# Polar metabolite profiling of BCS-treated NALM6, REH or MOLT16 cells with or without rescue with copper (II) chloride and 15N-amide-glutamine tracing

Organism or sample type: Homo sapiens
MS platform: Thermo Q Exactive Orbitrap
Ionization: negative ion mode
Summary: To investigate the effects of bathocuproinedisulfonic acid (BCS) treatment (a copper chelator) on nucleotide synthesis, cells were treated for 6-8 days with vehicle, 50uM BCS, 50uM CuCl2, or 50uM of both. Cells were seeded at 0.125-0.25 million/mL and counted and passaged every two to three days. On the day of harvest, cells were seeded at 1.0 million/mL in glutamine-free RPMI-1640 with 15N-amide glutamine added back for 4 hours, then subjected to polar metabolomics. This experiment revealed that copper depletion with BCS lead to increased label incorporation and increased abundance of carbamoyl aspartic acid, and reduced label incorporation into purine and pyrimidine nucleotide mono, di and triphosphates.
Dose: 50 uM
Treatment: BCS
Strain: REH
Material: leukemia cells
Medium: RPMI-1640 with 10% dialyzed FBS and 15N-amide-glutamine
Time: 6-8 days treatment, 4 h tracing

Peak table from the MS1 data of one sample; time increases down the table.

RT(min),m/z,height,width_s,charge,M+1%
7.65,164.990,2.4e5,21,-,-
7.65,261.981,2.2e5,3,-,-
7.65,291.084,2.2e5,9,-,-
7.65,166.056,2.1e5,19,-,-
7.65,625.951,2.0e5,4,-,-
7.65,231.990,2.0e5,4,-,-
7.65,232.974,1.9e5,4,-,-
7.65,151.982,1.9e5,19,-,-
7.65,269.040,1.9e5,6,-,-
7.65,398.957,1.8e5,3,-,-
7.65,233.982,1.6e5,6,-,-
7.68,426.956,1.8e5,15,1,29
7.73,323.063,1.3e6,3,1,13
7.73,320.044,1.0e6,3,1,13
7.73,233.031,7.8e5,3,-,-
7.73,406.044,7.5e5,3,-,-
7.73,257.031,7.0e5,9,-,-
7.73,323.043,6.5e5,6,1,8
7.73,476.086,4.6e5,3,1,16
7.73,233.048,3.5e5,3,-,-
7.73,304.049,3.2e5,9,-,-
7.73,319.047,2.8e5,5,-,-
7.73,479.086,2.6e5,3,-,-
7.73,398.058,2.6e5,12,-,-
7.73,248.078,2.4e5,15,-,-
7.73,230.068,2.4e5,20,-,-
7.73,272.090,2.1e5,16,-,-
7.73,320.063,1.8e5,20,1,34
7.75,245.972,2.7e6,3,-,-
7.75,229.977,1.2e6,3,-,-
7.75,410.961,6.6e5,3,1,18
7.75,154.982,6.1e5,6,-,-
7.75,185.988,4.0e5,6,-,-
7.75,167.990,3.4e5,4,-,-
7.75,322.059,2.7e5,3,-,-
7.75,322.981,2.2e5,3,-,-
7.75,625.950,2.0e5,3,-,-
7.75,161.037,1.9e5,12,-,-
7.80,101.025,1.5e6,6,-,-
7.80,87.009,1.3e6,6,-,-
7.80,88.988,3.6e5,6,-,-
7.80,76.970,3.2e5,6,-,-
7.80,130.024,3.2e5,4,-,-
7.80,103.004,3.1e5,6,-,-
7.80,83.014,2.3e5,6,-,-
7.80,102.020,2.1e5,6,-,-
7.82,383.048,1.1e6,6,-,-
7.82,305.051,1.9e5,21,-,-
7.83,112.990,4.7e5,6,-,-
7.83,390.050,4.0e5,6,-,-
7.83,382.064,3.0e5,3,-,-
7.83,95.981,2.4e5,6,-,-
7.85,245.972,4.2e5,3,-,-
7.88,233.031,7.4e5,13,-,-
7.88,419.066,3.3e5,7,-,-
7.90,305.033,2.5e6,3,1,10
7.90,406.044,1.0e6,3,1,14
7.90,320.044,6.5e5,3,-,-
7.90,304.037,6.4e5,3,-,-
7.90,390.037,4.9e5,3,-,-
7.90,375.075,4.8e5,3,-,-
7.90,398.058,3.1e5,3,-,-
7.90,479.085,3.0e5,3,-,-
7.90,272.090,2.9e5,8,-,-
7.90,275.042,2.2e5,6,-,-
7.90,405.048,2.2e5,5,-,-
7.90,291.009,2.1e5,3,-,-
7.90,248.078,2.0e5,12,-,-
7.90,422.004,1.9e5,5,-,-
7.90,294.084,1.8e5,3,-,-
7.90,391.034,2.4e6,3,1,13
7.90,364.991,2.2e6,3,-,-
7.90,323.063,1.9e6,3,1,8
7.90,249.062,1.9e6,8,1,12
7.90,586.993,1.7e6,3,1,31
7.90,138.004,1.6e6,6,-,-
7.90,181.993,1.5e6,7,-,-
7.90,276.988,1.5e6,3,-,-
7.90,362.994,1.4e6,3,1,16
7.90,390.050,1.4e6,3,1,15
7.90,275.014,1.4e6,3,-,-
7.90,409.044,1.3e6,3,1,8
7.90,257.031,1.1e6,3,1,11
7.90,403.061,1.0e6,3,1,17
7.90,141.021,9.6e5,6,-,-
7.90,461.075,8.3e5,3,-,-
7.90,124.000,8.1e5,7,-,-
7.90,201.042,7.7e5,7,-,-
7.90,304.049,7.5e5,3,-,-
7.90,243.052,7.5e5,3,-,-
7.90,335.017,7.2e5,3,-,-
7.90,426.938,6.4e5,3,1,15
7.90,153.021,6.3e5,6,-,-
7.90,323.044,5.8e5,3,-,-
7.90,408.060,5.5e5,3,1,21
7.90,505.066,5.3e5,4,-,-
7.90,192.053,5.1e5,6,-,-
7.90,293.052,5.1e5,3,-,-
7.90,389.054,4.6e5,3,-,-
7.90,331.049,4.5e5,8,1,18
7.90,351.012,4.5e5,3,-,-
7.90,382.966,4.1e5,3,-,-
7.90,305.052,4.1e5,3,-,-
7.90,262.058,4.1e5,8,-,-
7.90,231.052,4.0e5,4,-,-
7.90,294.994,4.0e5,3,-,-
7.90,230.068,3.8e5,12,-,-
7.90,625.950,3.6e5,4,-,-
7.90,121.001,3.4e5,6,-,-
7.90,424.055,3.1e5,3,1,44
7.90,407.064,3.0e5,3,-,-
7.90,233.048,3.0e5,6,-,-
7.90,380.987,3.0e5,9,-,-
7.90,113.026,3.0e5,10,-,-
7.90,249.043,2.9e5,6,-,-
7.90,283.265,2.7e5,3,-,-
7.90,274.001,2.7e5,9,-,-
7.90,409.026,2.7e5,3,-,-
7.90,416.948,2.7e5,3,-,-
7.90,523.076,2.7e5,7,-,-
7.90,302.052,2.7e5,12,-,-
7.90,217.036,2.6e5,6,-,-
7.90,367.007,2.5e5,4,-,-
7.90,125.026,2.5e5,7,-,-
7.90,164.990,2.5e5,7,-,-
7.90,431.095,2.4e5,3,-,-
7.90,303.037,2.4e5,8,-,-
7.90,330.047,2.4e5,6,-,-
7.90,215.021,2.4e5,6,-,-
7.90,135.058,2.3e5,10,-,-
7.90,261.981,2.3e5,3,-,-
7.90,293.176,2.3e5,8,-,-
7.90,410.960,2.2e5,3,-,-
7.90,377.074,2.2e5,3,-,-
7.90,274.057,2.1e5,3,-,-
7.90,151.982,2.1e5,7,-,-
7.90,277.057,2.1e5,3,-,-
7.90,366.987,2.1e5,3,-,-
7.90,584.977,2.1e5,4,-,-
7.90,504.083,2.0e5,4,-,-
7.90,303.052,2.0e5,4,-,-
7.90,225.041,2.0e5,3,-,-
7.90,398.957,2.0e5,6,-,-
7.90,335.063,2.0e5,3,-,-
7.90,427.055,2.0e5,4,-,-
7.90,98.743,1.9e5,7,-,-
7.90,183.031,1.9e5,4,-,-
7.90,357.095,1.9e5,12,-,-
7.90,123.017,1.9e5,6,-,-
7.90,229.036,1.9e5,4,-,-
7.90,347.044,1.8e5,4,-,-
7.90,287.059,1.8e5,4,-,-
7.90,321.986,1.8e5,6,-,-
7.90,265.057,1.8e5,8,-,-
7.90,395.174,1.8e5,5,-,-
7.90,575.107,1.8e5,4,-,-
7.90,275.998,1.7e5,3,-,-
7.90,269.040,1.6e5,4,-,-
7.93,138.021,2.4e6,10,1,8
7.93,169.993,2.0e6,7,-,-
7.93,152.990,1.8e6,10,-,-
7.93,229.987,1.6e6,3,-,-
7.93,110.993,7.2e5,7,-,-
7.93,122.993,5.0e5,9,-,-
7.93,228.014,3.7e5,3,-,-
7.93,151.998,3.4e5,7,-,-
7.93,275.980,3.4e5,3,-,-
7.93,273.977,3.2e5,3,-,-
7.93,303.975,2.8e5,3,-,-
7.95,206.032,2.3e6,13,1,7
7.95,209.031,1.4e6,12,-,-
7.95,162.042,8.0e5,25,-,-
7.95,245.972,6.7e5,3,-,-
7.95,382.064,6.0e5,6,-,-
7.95,212.076,6.0e5,10,-,-
7.95,218.032,4.2e5,12,-,-
7.95,71.014,4.0e5,13,-,-
7.95,128.001,3.5e5,12,-,-
7.95,189.053,3.2e5,18,-,-
7.95,159.031,2.9e5,15,-,-
7.95,364.053,2.7e5,6,-,-
7.95,189.005,2.6e5,9,-,-
7.95,273.073,2.1e5,12,-,-
7.97,383.048,9.7e5,6,-,-
7.97,401.058,3.9e5,6,-,-
7.97,433.081,3.4e5,3,-,-
7.97,477.071,2.5e5,3,-,-
7.98,99.009,1.5e6,16,-,-
7.98,111.011,1.4e6,18,1,4
7.98,75.009,1.2e6,13,-,-
7.98,175.026,8.4e5,12,-,-
7.98,350.976,8.0e5,6,-,-
7.98,118.016,6.7e5,13,-,-
7.98,85.030,6.6e5,12,-,-
7.98,117.021,6.5e5,18,-,-
7.98,381.079,5.6e5,9,1,23
7.98,119.037,5.5e5,13,-,-
7.98,110.026,5.0e5,24,-,-
7.98,88.988,4.9e5,13,-,-
7.98,102.020,3.7e5,10,-,-
7.98,100.041,3.6e5,13,-,-
7.98,83.014,3.3e5,10,-,-
7.98,95.980,3.2e5,13,-,-
7.98,85.005,2.5e5,13,-,-
7.98,114.021,2.4e5,13,-,-
7.98,234.063,2.3e5,12,-,-
7.98,270.009,2.2e5,9,-,-
7.98,72.993,2.1e5,12,-,-
7.98,96.978,2.0e5,13,-,-
7.98,164.058,1.8e5,9,-,-
7.98,116.985,1.7e5,10,-,-
7.98,100.987,1.6e5,12,-,-
8.00,80.965,1.7e6,7,-,-
8.00,86.025,7.7e5,13,-,-
8.00,74.025,5.3e5,13,-,-
8.00,98.025,5.0e5,13,-,-
8.00,112.990,4.9e5,9,-,-
8.00,96.960,3.0e5,13,-,-
8.00,82.030,2.3e5,13,-,-
8.00,113.001,2.0e5,13,-,-
8.02,83.025,4.4e5,13,-,-
8.02,81.046,2.1e5,13,-,-
8.04,362.055,1.2e6,3,-,-
8.04,433.080,7.9e5,4,-,-
8.04,477.070,6.0e5,6,-,-
8.04,377.053,4.0e5,4,-,-
8.04,361.059,3.6e5,6,-,-
8.04,346.079,2.9e5,4,-,-
8.04,336.074,2.4e5,6,-,-
8.05,307.049,2.6e6,3,-,-
8.05,381.049,2.2e6,3,1,12
8.05,277.038,1.9e6,3,1,10
8.05,87.009,1.8e6,7,-,-
8.05,355.053,1.5e6,3,1,13
8.05,362.043,1.3e6,3,-,-
8.05,378.049,1.3e6,3,-,-
8.05,327.058,9.2e5,3,-,-
8.05,327.048,8.6e5,3,-,-
8.05,380.053,6.0e5,3,-,-
8.05,71.014,5.7e5,10,-,-
8.05,276.041,4.9e5,4,-,-
8.05,76.970,4.3e5,13,-,-
8.05,130.024,4.2e5,6,-,-
8.05,177.042,3.7e5,22,-,-
8.05,375.039,3.6e5,7,-,-
8.05,341.975,3.4e5,3,-,-
8.05,178.993,3.2e5,22,-,-
8.05,287.053,2.6e5,8,-,-
8.05,255.063,2.1e5,7,-,-
8.05,193.025,2.0e5,9,-,-
8.05,370.063,1.9e5,4,-,-
8.05,292.068,1.9e5,9,-,-
8.05,111.022,1.8e5,18,-,-
8.07,96.970,3.0e5,13,-,-
8.07,99.020,2.9e5,13,-,-
8.07,91.022,2.2e5,13,-,-
8.10,116.037,2.2e5,18,-,-
8.17,381.049,2.6e6,3,1,13
8.17,261.062,2.6e6,4,-,-
8.17,353.009,1.7e6,3,1,21
8.17,362.042,1.7e6,3,-,-
8.17,373.070,1.7e6,3,1,11
8.17,339.074,1.6e6,4,1,15
8.17,367.070,1.5e6,3,1,14
8.17,195.052,1.4e6,6,-,-
8.17,364.991,1.4e6,4,-,-
8.17,365.054,1.3e6,3,1,14
8.17,124.000,1.3e6,6,-,-
8.17,249.043,1.2e6,2,-,-
8.17,353.054,1.2e6,3,1,8
8.17,290.058,1.1e6,3,-,-
8.17,378.049,1.1e6,3,-,-
8.17,362.055,1.0e6,3,-,-
8.17,365.085,9.9e5,3,1,14
8.17,380.065,9.5e5,3,1,10
8.17,446.991,9.2e5,3,1,16
8.17,276.041,8.3e5,3,-,-
8.17,276.988,8.3e5,3,-,-
8.17,229.959,8.1e5,4,-,-
8.17,171.031,7.8e5,7,-,-
8.17,477.070,7.5e5,3,1,21
8.17,247.064,7.4e5,3,-,-
8.17,293.069,7.1e5,3,-,-
8.17,249.062,6.7e5,4,-,-
8.17,327.048,6.6e5,3,-,-
8.17,305.033,6.5e5,3,-,-
8.17,380.053,6.4e5,3,-,-
8.17,320.063,6.4e5,4,1,24
8.17,189.022,6.3e5,10,-,-
8.17,143.000,5.9e5,9,-,-
8.17,402.992,5.9e5,3,1,14
8.17,349.015,5.8e5,3,-,-
8.17,323.062,5.7e5,3,-,-
8.17,345.075,5.6e5,3,-,-
8.17,233.048,5.5e5,3,-,-
8.17,160.993,5.2e5,6,-,-
8.17,382.966,4.7e5,3,-,-
8.17,351.013,4.7e5,3,1,21
8.17,338.077,4.5e5,2,-,-
8.17,353.090,4.4e5,3,-,-
8.17,341.975,4.2e5,3,-,-
8.17,123.058,4.2e5,7,-,-
8.17,433.080,4.2e5,3,-,-
8.17,231.033,4.2e5,3,-,-
8.17,305.025,4.2e5,3,-,-
8.17,211.002,4.1e5,4,-,-
8.17,372.073,4.0e5,3,-,-
8.17,376.051,3.8e5,3,-,-
8.17,455.041,3.8e5,3,-,-
8.17,153.068,3.8e5,18,-,-
8.17,275.022,3.8e5,3,-,-
8.17,255.234,3.7e5,4,-,-
8.17,352.058,3.6e5,3,-,-
8.17,377.053,3.2e5,3,-,-
8.17,247.027,3.2e5,3,-,-
8.17,121.042,3.2e5,7,-,-
8.17,230.068,3.2e5,4,-,-
8.17,255.063,3.1e5,3,-,-
8.17,266.999,3.1e5,3,-,-
8.17,248.047,3.0e5,2,-,-
8.17,390.050,2.9e5,3,-,-
8.17,350.054,2.8e5,3,-,-
8.17,319.049,2.8e5,3,-,-
8.17,515.036,2.8e5,4,-,-
8.17,246.062,2.7e5,4,-,-
8.17,231.052,2.7e5,3,-,-
8.17,375.086,2.6e5,3,1,21
8.17,586.993,2.6e5,4,-,-
8.17,153.021,2.5e5,9,-,-
8.17,302.052,2.5e5,4,-,-
8.17,331.049,2.4e5,4,-,-
8.17,403.556,2.4e5,3,-,-
8.17,333.029,2.4e5,4,-,-
8.17,346.078,2.4e5,4,-,-
8.17,305.052,2.4e5,3,-,-
8.17,426.955,2.4e5,3,-,-
8.17,397.008,2.3e5,3,-,-
8.17,328.014,2.3e5,3,-,-
8.17,259.046,2.2e5,4,-,-
8.17,392.096,2.2e5,4,-,-
8.17,293.176,2.2e5,6,1,16
8.17,304.116,2.2e5,4,-,-
8.17,238.979,2.2e5,6,-,-
8.17,323.044,2.2e5,4,-,-
8.17,303.036,2.2e5,3,-,-
8.17,217.036,2.1e5,4,-,-
8.17,322.003,2.0e5,4,-,-
8.17,379.069,2.0e5,3,-,-
8.17,245.031,1.9e5,4,-,-
8.17,304.038,1.9e5,4,-,-
8.17,410.960,1.8e5,4,-,-
8.17,495.081,1.8e5,4,-,-
8.17,393.080,1.8e5,4,-,-
8.17,379.033,1.8e5,4,-,-
8.17,245.079,1.8e5,3,-,-
8.17,347.043,1.8e5,3,-,-
8.17,125.026,1.7e5,6,-,-
8.17,219.052,1.7e5,6,-,-
8.17,286.105,1.7e5,6,-,-
8.17,383.065,1.7e5,3,-,-
8.17,189.042,1.7e5,6,-,-
8.17,212.058,1.6e5,6,-,-
8.17,301.069,1.6e5,4,-,-
8.17,476.074,1.6e5,4,-,-
8.17,288.976,1.6e5,6,-,-
8.19,308.067,1.6e6,3,-,-
8.19,349.040,8.1e5,3,1,19
8.19,426.938,6.0e5,3,-,-
8.19,275.014,5.4e5,3,1,20
8.19,262.018,2.6e5,4,1,28
8.19,290.100,2.2e5,3,-,-
8.19,292.068,1.8e5,4,-,-
8.19,274.001,1.8e5,3,-,-
8.19,283.265,1.8e5,4,1,18
8.20,138.987,2.1e6,6,-,-
8.20,260.993,8.7e5,3,-,-
8.20,229.987,8.6e5,3,-,-
8.20,163.036,3.5e5,6,-,-
8.20,122.993,3.1e5,7,-,-
8.20,228.013,2.2e5,3,-,-
8.22,167.019,2.0e5,7,-,-
8.25,74.025,4.1e5,10,-,-
8.25,84.009,3.3e5,9,-,-
8.25,83.025,3.3e5,10,-,-
8.25,82.030,2.1e5,10,-,-
8.27,259.985,1.2e6,3,-,-
8.27,259.978,6.7e5,4,-,-
8.27,362.994,3.8e5,6,-,-
8.27,307.034,2.1e5,11,-,-
8.27,279.041,1.8e5,6,-,-
8.30,355.052,2.4e6,6,1,20
8.30,89.025,2.1e6,7,-,-
8.30,226.997,2.1e6,6,-,-
8.30,245.044,2.0e6,3,-,-
8.30,124.000,2.0e6,6,-,-
8.30,353.009,1.9e6,3,-,-
8.30,117.021,1.8e6,7,-,-
8.30,353.054,1.8e6,3,-,-
8.30,209.031,1.7e6,7,-,-
8.30,195.052,1.6e6,6,-,-
